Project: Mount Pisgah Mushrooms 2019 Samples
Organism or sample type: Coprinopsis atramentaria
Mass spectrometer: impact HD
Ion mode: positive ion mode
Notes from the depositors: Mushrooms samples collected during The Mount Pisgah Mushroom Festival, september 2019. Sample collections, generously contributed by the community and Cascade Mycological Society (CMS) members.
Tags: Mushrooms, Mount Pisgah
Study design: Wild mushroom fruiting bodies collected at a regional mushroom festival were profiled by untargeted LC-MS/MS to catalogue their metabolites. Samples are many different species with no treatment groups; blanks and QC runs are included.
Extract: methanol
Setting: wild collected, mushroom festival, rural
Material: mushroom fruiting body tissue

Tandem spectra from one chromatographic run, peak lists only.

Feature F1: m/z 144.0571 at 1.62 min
77.0067=84
91.0248=140
95.0213=37
103.0266=125
105.0162=49
115.0283=323
116.0307=77
117.0313=156
118.0381=31
127.0294=198
128.0249=163
129.0314=67
142.0431=112
144.0566=999

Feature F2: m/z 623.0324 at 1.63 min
289.9289=45
331.9445=83
351.9517=50
393.9625=167
413.9710=88
415.9654=117
455.9819=151
457.9807=55
475.9877=165
477.9841=282
540.0035=818
541.0067=90
558.0157=266
623.0316=999

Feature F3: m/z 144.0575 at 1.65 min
77.0089=94
91.0246=124
103.0254=160
104.0307=53
105.0171=40
115.0285=319
116.0312=46
117.0328=107
126.0208=97
127.0294=55
128.0251=128
129.0295=88
142.0417=67
144.0567=999

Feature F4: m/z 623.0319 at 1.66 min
331.9437=88
351.9499=54
393.9652=133
413.9701=90
415.9655=117
455.9818=166
457.9813=37
475.9900=183
477.9854=249
478.9876=41
540.0043=894
541.0066=68
558.0164=315
623.0315=999

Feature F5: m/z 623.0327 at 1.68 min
329.9464=45
331.9435=75
351.9488=62
393.9630=138
413.9716=104
415.9661=96
455.9815=144
457.9778=50
475.9897=152
477.9856=315
540.0037=896
541.0055=99
558.0179=236
623.0313=999

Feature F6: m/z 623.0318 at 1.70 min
289.9297=37
331.9449=59
351.9504=62
393.9630=131
413.9718=109
415.9666=85
455.9801=144
475.9883=143
477.9839=292
540.0029=793
541.0117=57
558.0148=211
623.0306=999

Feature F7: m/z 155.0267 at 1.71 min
91.0250=999
92.0281=125
99.9583=39
110.0557=41
118.0409=76
124.9909=44
129.0455=40
130.9899=65
134.9174=40
136.0532=86
151.9930=48

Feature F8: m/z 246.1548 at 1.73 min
84.9985=999
86.0024=46
87.9910=27
91.0258=56
130.0403=115
131.0423=28
144.0773=65
185.0495=43
187.0765=119
199.0695=33
203.0638=39
210.0247=27
214.0715=26
246.1536=91

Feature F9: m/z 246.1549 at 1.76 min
70.0342=29
84.9986=999
86.0018=30
86.0659=61
103.0268=31
130.0409=464
131.0441=72
144.0581=30
144.0791=104
157.0500=36
158.0366=29
187.0765=71
203.0632=91
246.1575=48

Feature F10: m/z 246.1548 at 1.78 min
70.0336=25
84.9985=999
86.0025=46
116.0431=24
130.0405=721
131.0431=95
144.0783=104
158.0425=26
185.0524=91
187.0769=79
203.0630=71
246.1534=69

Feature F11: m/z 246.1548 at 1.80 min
84.9984=999
86.0031=24
129.0518=27
130.0400=403
131.0446=40
144.0787=80
157.0537=51
158.0612=20
185.0525=61
187.0766=91
203.0636=81
246.1550=115

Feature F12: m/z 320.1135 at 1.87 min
130.0412=209
132.0564=125
144.0551=49
146.0368=451
158.0652=50
159.0693=99
169.0548=46
170.0385=144
171.0691=51
188.0506=999
189.0537=86
274.1078=49
290.1280=77
304.1449=52
